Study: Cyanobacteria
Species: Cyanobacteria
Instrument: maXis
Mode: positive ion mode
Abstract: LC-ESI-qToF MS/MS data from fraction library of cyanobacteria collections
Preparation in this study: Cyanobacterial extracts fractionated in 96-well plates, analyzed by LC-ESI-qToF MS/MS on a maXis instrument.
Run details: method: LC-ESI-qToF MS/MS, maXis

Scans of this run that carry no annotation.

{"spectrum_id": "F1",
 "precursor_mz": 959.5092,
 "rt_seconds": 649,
 "ions": {"226.9469": 9,"305.2067": 25,"441.2938": 15,"442.2895": 11,"455.2998": 8,"538.3958": 11,"539.3689": 17,"541.3811": 100,"542.3847": 45,"543.3855": 15,"546.5173": 9,"728.9714": 9,"956.6298": 9,"957.6581": 8}}

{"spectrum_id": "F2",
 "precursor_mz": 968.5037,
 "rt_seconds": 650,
 "ions": {"226.9527": 6,"246.1505": 5,"294.9411": 5,"343.1594": 4,"396.3038": 4,"441.2944": 6,"451.2583": 5,"484.3925": 4,"518.9814": 5,"549.3627": 5,"550.3820": 100,"551.3833": 40,"552.3893": 12,"585.4233": 4}}

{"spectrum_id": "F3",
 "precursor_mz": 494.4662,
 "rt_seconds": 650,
 "ions": {"139.0334": 40,"158.9607": 43,"220.2098": 46,"226.9469": 96,"246.1786": 36,"265.2120": 37,"448.3221": 51,"451.3471": 63,"454.2928": 63,"455.3107": 100,"456.3050": 42,"478.3505": 81,"492.2965": 36,"492.3870": 47}}

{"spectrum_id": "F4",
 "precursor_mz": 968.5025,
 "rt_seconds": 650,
 "ions": {"226.9478": 11,"271.1359": 4,"333.1667": 3,"441.2929": 10,"442.3074": 4,"529.2996": 3,"547.3737": 4,"549.3850": 6,"549.4352": 5,"550.3821": 100,"550.6332": 4,"551.3851": 42,"552.3852": 11,"770.8542": 3}}

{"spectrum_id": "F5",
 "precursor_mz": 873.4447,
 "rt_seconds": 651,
 "ions": {"135.0827": 6,"226.9489": 6,"430.9099": 9,"441.2937": 100,"442.2952": 34,"443.3018": 9,"453.2943": 21,"454.2967": 6,"455.3107": 64,"455.3815": 7,"456.3131": 25,"457.2695": 31,"457.3593": 6,"832.2939": 5}}

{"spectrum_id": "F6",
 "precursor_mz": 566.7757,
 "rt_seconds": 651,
 "ions": {"150.1258": 34,"151.1368": 23,"158.9626": 96,"158.9818": 23,"226.9476": 62,"244.1286": 23,"294.9338": 56,"307.1948": 29,"340.2757": 23,"362.9250": 63,"430.9098": 100,"441.2833": 27,"483.2196": 29,"564.3631": 30}}

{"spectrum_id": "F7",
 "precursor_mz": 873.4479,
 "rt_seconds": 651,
 "ions": {"226.9513": 5,"441.2948": 100,"442.2986": 36,"443.2981": 5,"453.2959": 13,"455.3112": 89,"456.3126": 32,"457.2701": 30,"457.3178": 6,"458.2747": 10,"459.2683": 4,"459.3142": 4,"870.5742": 6,"871.5753": 4}}

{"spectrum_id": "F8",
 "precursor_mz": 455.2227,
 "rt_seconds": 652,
 "ions": {"148.1140": 31,"175.0137": 40,"218.1793": 38,"235.1868": 44,"246.1861": 60,"248.2016": 56,"305.1826": 35,"401.2194": 30,"420.3992": 35,"439.3529": 30,"452.3490": 100,"453.2251": 48,"453.2932": 82,"453.3511": 69}}

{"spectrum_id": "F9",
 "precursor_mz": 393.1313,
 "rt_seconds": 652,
 "ions": {"118.0826": 68,"122.0968": 81,"152.0336": 70,"158.9715": 79,"181.0941": 57,"226.9476": 57,"307.2753": 91,"329.2380": 70,"353.1618": 75,"390.1842": 67,"390.2543": 68,"391.0927": 62,"391.1830": 100,"391.3173": 73}}

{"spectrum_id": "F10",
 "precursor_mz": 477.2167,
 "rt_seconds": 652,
 "ions": {"107.9649": 32,"155.0887": 37,"228.2641": 35,"275.1020": 32,"337.1508": 32,"409.2102": 32,"433.3307": 53,"441.2965": 100,"451.2081": 33,"459.2873": 38,"462.3329": 57,"474.0999": 52,"474.3570": 47,"475.0960": 33}}

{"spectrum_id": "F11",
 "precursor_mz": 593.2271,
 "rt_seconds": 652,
 "ions": {"173.0779": 100,"215.0275": 43,"256.2675": 32,"297.3326": 28,"365.2101": 27,"401.3024": 79,"402.3028": 39,"441.2902": 33,"455.3048": 49,"525.2894": 56,"526.3026": 27,"550.3803": 86,"551.3768": 36,"590.4761": 39}}

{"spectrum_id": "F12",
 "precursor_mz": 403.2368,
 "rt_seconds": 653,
 "ions": {"129.9861": 25,"130.9888": 31,"197.9788": 23,"221.9729": 27,"265.9626": 100,"270.9729": 25,"283.2564": 24,"323.9705": 24,"333.1641": 30,"336.9739": 24,"400.2450": 23,"400.3159": 28,"401.2147": 23,"401.2839": 37}}

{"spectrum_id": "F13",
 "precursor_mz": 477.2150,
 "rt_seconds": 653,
 "ions": {"150.0238": 60,"196.9946": 50,"213.0695": 50,"221.1377": 51,"241.1439": 54,"270.9736": 51,"289.2063": 61,"333.1968": 54,"373.2516": 60,"412.2234": 51,"434.3362": 57,"435.3071": 50,"441.2903": 100,"475.3605": 55}}

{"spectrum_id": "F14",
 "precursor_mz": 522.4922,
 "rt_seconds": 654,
 "ions": {"270.3090": 18,"271.3176": 13,"441.2965": 30,"442.2948": 14,"455.3100": 55,"457.3309": 22,"475.3153": 11,"479.3080": 12,"479.3654": 16,"480.3478": 15,"519.3717": 23,"520.3295": 12,"520.3740": 100,"520.5770": 28}}

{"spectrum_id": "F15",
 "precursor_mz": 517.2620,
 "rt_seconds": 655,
 "ions": {"125.0590": 12,"213.1220": 21,"269.1584": 11,"327.2273": 100,"328.2291": 42,"337.1521": 16,"441.2926": 39,"442.2942": 23,"474.3181": 15,"477.3087": 65,"478.3161": 23,"479.3440": 17,"515.3243": 20,"515.3586": 15}}

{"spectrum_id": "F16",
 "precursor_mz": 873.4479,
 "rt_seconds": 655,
 "ions": {"158.9651": 3,"315.1574": 7,"441.2957": 100,"442.2993": 29,"443.3017": 5,"453.2941": 13,"454.2965": 5,"455.3117": 95,"456.3139": 31,"457.2702": 15,"457.3194": 9,"459.3232": 4,"593.2684": 4,"871.5879": 7}}

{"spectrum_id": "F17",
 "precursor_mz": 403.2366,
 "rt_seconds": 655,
 "ions": {"115.9649": 78,"125.0991": 71,"129.9865": 100,"149.0216": 54,"152.0807": 55,"164.0669": 58,"173.1297": 54,"182.9013": 64,"235.0899": 54,"287.1866": 70,"337.1534": 62,"344.2196": 64,"360.3148": 55,"401.2770": 95}}

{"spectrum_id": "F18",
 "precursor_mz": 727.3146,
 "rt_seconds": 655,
 "ions": {"150.0289": 29,"165.0113": 44,"234.1481": 31,"253.8881": 31,"308.1454": 30,"313.1817": 28,"349.1880": 31,"440.3580": 29,"486.2971": 29,"494.3072": 37,"612.4117": 29,"685.4363": 100,"686.4441": 32,"725.4388": 38}}

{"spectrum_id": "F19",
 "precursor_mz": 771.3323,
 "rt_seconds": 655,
 "ions": {"158.9634": 71,"219.1098": 29,"226.9480": 75,"311.1602": 30,"362.9233": 30,"430.9126": 40,"432.9155": 30,"441.2934": 44,"455.3103": 29,"498.8997": 39,"767.1376": 31,"767.5323": 41,"768.1286": 78,"769.1332": 100}}

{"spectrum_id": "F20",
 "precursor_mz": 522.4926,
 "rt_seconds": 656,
 "ions": {"208.1233": 31,"247.1264": 33,"257.1545": 31,"261.1828": 30,"270.3144": 66,"291.1725": 36,"408.9377": 30,"409.9523": 32,"441.3003": 31,"442.3011": 49,"455.3154": 100,"456.3099": 63,"520.3700": 44,"520.5788": 51}}

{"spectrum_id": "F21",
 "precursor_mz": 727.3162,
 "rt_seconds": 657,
 "ions": {"155.0692": 36,"158.9626": 32,"191.0744": 34,"191.0992": 33,"232.1337": 33,"273.1458": 32,"355.0724": 31,"388.8636": 34,"441.2987": 78,"645.3120": 30,"685.4261": 100,"686.4319": 35,"724.5013": 35,"725.5232": 33}}

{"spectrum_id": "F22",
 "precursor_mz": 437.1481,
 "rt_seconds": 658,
 "ions": {"142.1646": 44,"171.0567": 45,"215.2591": 62,"268.2609": 48,"277.1192": 67,"277.7423": 51,"315.1694": 57,"320.8690": 54,"371.1591": 52,"390.3695": 53,"423.2400": 65,"434.2932": 100,"435.2127": 51,"435.3544": 53}}

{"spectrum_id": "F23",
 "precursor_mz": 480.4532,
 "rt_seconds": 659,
 "ions": {"149.0196": 5,"246.1809": 6,"248.1969": 4,"259.1618": 4,"291.2365": 4,"315.1631": 4,"327.9794": 4,"337.1745": 5,"433.3171": 7,"441.2954": 100,"442.3004": 15,"443.2908": 4,"463.3521": 4,"477.3093": 6}}

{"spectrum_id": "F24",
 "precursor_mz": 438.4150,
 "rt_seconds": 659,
 "ions": {"126.1001": 52,"150.0217": 61,"165.1720": 47,"167.0338": 46,"189.0113": 64,"212.2394": 46,"219.0327": 46,"239.1492": 57,"241.1597": 91,"293.1173": 53,"302.1730": 47,"315.1528": 100,"401.2755": 46,"435.3689": 46}}

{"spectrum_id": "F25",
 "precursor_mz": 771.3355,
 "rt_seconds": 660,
 "ions": {"107.0942": 25,"226.9508": 100,"227.9474": 26,"275.1814": 29,"351.1606": 25,"362.9252": 33,"498.8907": 47,"566.8842": 40,"634.8731": 31,"636.8796": 35,"703.5189": 26,"767.1296": 47,"768.1430": 99,"769.1266": 81}}

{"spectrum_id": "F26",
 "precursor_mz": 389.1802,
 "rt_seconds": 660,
 "ions": {"147.1231": 34,"158.9637": 34,"174.0654": 34,"235.9844": 39,"321.1687": 41,"323.1187": 31,"333.1858": 46,"350.2704": 33,"355.0834": 34,"359.2123": 42,"371.2225": 50,"374.2306": 100,"375.2347": 53,"389.1772": 51}}

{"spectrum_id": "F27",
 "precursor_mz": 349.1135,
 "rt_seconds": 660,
 "ions": {"151.1128": 50,"181.0998": 39,"203.1043": 58,"215.0695": 46,"219.1714": 41,"249.1416": 37,"279.1902": 40,"346.1526": 50,"347.1288": 43,"347.1745": 100,"347.2168": 37,"347.2533": 28}}

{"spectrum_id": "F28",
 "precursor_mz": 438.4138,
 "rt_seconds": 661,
 "ions": {"122.0971": 48,"149.1307": 46,"183.1164": 57,"186.1310": 49,"213.1221": 100,"217.1611": 56,"231.1318": 54,"246.2262": 46,"265.9684": 47,"315.1577": 74,"317.2085": 44,"371.1692": 44,"435.2828": 47,"435.3336": 46}}

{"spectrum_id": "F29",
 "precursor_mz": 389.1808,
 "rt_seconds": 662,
 "ions": {"167.0366": 30,"265.1513": 30,"303.3264": 30,"316.2312": 28,"327.2020": 30,"359.2053": 58,"360.2190": 49,"371.2266": 31,"374.2325": 83,"375.2374": 100,"387.0886": 46,"387.2048": 56,"387.2420": 40,"389.1790": 83}}

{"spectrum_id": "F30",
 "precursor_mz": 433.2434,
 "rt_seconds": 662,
 "ions": {"106.0755": 12,"121.0681": 12,"127.1526": 18,"149.0214": 100,"150.0246": 24,"158.9622": 22,"226.9502": 55,"249.0789": 11,"293.1798": 18,"294.1747": 16,"307.1870": 15,"320.8605": 14,"391.2903": 22,"433.2423": 19}}
